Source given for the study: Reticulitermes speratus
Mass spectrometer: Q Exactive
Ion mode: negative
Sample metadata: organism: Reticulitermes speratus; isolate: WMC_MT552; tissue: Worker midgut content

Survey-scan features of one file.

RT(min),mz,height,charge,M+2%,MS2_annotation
32.59,688.492,3.9e5,1,10,
32.59,756.479,5.4e4,1,-,
32.65,711.505,4.7e4,1,-,
32.68,643.518,4.3e5,1,12,
32.68,689.524,5.6e4,-,-,
32.68,469.780,5.1e4,-,-,
32.75,744.563,4.7e4,1,-,
32.82,861.549,2.1e6,1,13,
32.82,929.536,1.6e5,1,20,
32.82,945.509,9.9e4,1,18,
32.82,493.338,5.9e4,-,-,
32.82,456.236,5.2e4,1,-,
32.86,489.283,1.1e6,1,4,
32.86,568.218,1.2e5,1,-,
32.86,510.203,1.0e5,1,-,
32.86,461.288,1.0e5,1,26,
32.86,539.265,9.7e4,1,-,
32.86,341.114,8.5e4,-,-,
32.86,532.288,7.4e4,1,-,
32.89,518.236,5.3e5,1,-,
32.92,417.321,5.9e4,1,-,
32.96,688.492,1.3e6,1,12,
32.96,508.207,2.9e5,1,-,
32.96,756.479,2.0e5,1,8,
32.96,772.453,1.3e5,1,-,
32.96,498.179,9.0e4,1,45,
32.96,558.190,9.0e4,-,-,
32.96,800.546,6.6e4,-,-,
32.96,761.581,6.5e4,1,-,
32.96,818.449,5.4e4,-,-,
32.96,503.335,5.2e4,-,-,
32.96,840.439,5.0e4,-,-,
32.96,790.518,4.6e4,1,-,
32.96,826.561,4.6e4,-,-,
33.03,885.549,4.1e5,1,15,
33.07,747.518,5.8e4,1,-,
33.10,802.560,7.6e5,1,14,
33.10,870.547,8.9e4,1,15,
33.10,886.517,4.2e4,1,-,
33.14,746.578,9.2e4,1,-,
33.14,849.549,5.8e4,1,-,
33.17,861.549,1.4e6,1,15,PI 36:2; C45H83O13P [M-H]-
33.17,790.560,1.7e5,1,18,
33.17,929.537,1.1e5,1,-,C46H83NaO15P-
33.17,685.528,4.9e4,1,-,
33.24,852.575,1.4e5,1,-,PC 38:5; C46H82NO8P [M+HCOO]-
33.27,397.368,4.8e4,1,-,
33.35,598.505,9.5e4,1,-,
33.39,657.533,1.0e5,1,10,
33.39,770.533,9.8e4,1,-,
33.39,787.532,8.7e4,-,-,
33.42,828.575,3.6e6,1,15,
33.42,896.562,3.9e5,1,15,
33.42,912.536,3.5e5,1,21,
33.42,818.547,1.3e5,1,50,
33.42,958.533,8.9e4,1,26,
33.42,845.565,7.4e4,-,-,
33.42,980.523,7.1e4,1,37,
33.42,964.549,6.4e4,1,-,
33.42,996.497,5.2e4,-,-,
33.42,880.541,5.2e4,1,-,
33.42,886.532,4.6e4,-,-,
33.42,872.600,4.4e4,1,-,
33.53,786.528,1.8e5,-,-,PS 36:2; C42H78NO10P [M-H]-
33.53,703.538,1.5e5,1,-,
33.53,645.533,4.9e4,-,-,
33.63,714.507,5.6e5,1,12,PE 34:2; C39H74NO8P [M-H]-
33.63,782.494,5.4e4,1,-,
33.63,798.468,4.9e4,1,-,
33.67,352.853,2.8e5,1,-,
33.67,702.507,1.6e5,1,10,
33.67,420.841,1.0e5,-,-,
33.67,366.905,9.0e4,-,-,
33.67,436.815,7.3e4,-,-,
33.67,348.859,4.7e4,-,-,
33.71,598.505,1.4e5,1,-,
33.71,500.784,8.1e4,-,-,
33.71,469.780,5.1e4,-,-,
33.75,773.581,3.0e5,1,17,
33.78,764.523,3.6e5,1,-,PE 38:5; C43H76NO8P [M-H]-
33.78,832.509,4.2e4,-,-,
33.88,280.908,4.3e4,-,-,
33.92,703.539,1.7e5,1,-,
33.96,740.522,8.9e6,1,13,
33.96,808.510,9.5e5,1,14,
33.96,824.484,6.8e5,1,20,
33.96,870.480,2.6e5,1,-,
33.96,892.471,2.3e5,1,11,
33.96,816.575,1.5e5,1,13,PC 35:2; C43H82NO8P [M+HCOO]-
33.96,876.496,1.4e5,1,-,
33.96,838.493,1.0e5,1,-,
33.96,938.466,9.4e4,1,-,
33.96,886.454,9.3e4,1,54,
33.96,954.441,8.9e4,1,-,
33.96,885.454,8.4e4,-,-,
33.96,840.447,8.0e4,-,-,
33.96,798.482,7.9e4,1,-,
33.96,931.449,7.0e4,1,-,
33.96,803.518,6.6e4,-,-,
33.96,999.438,6.5e4,-,-,
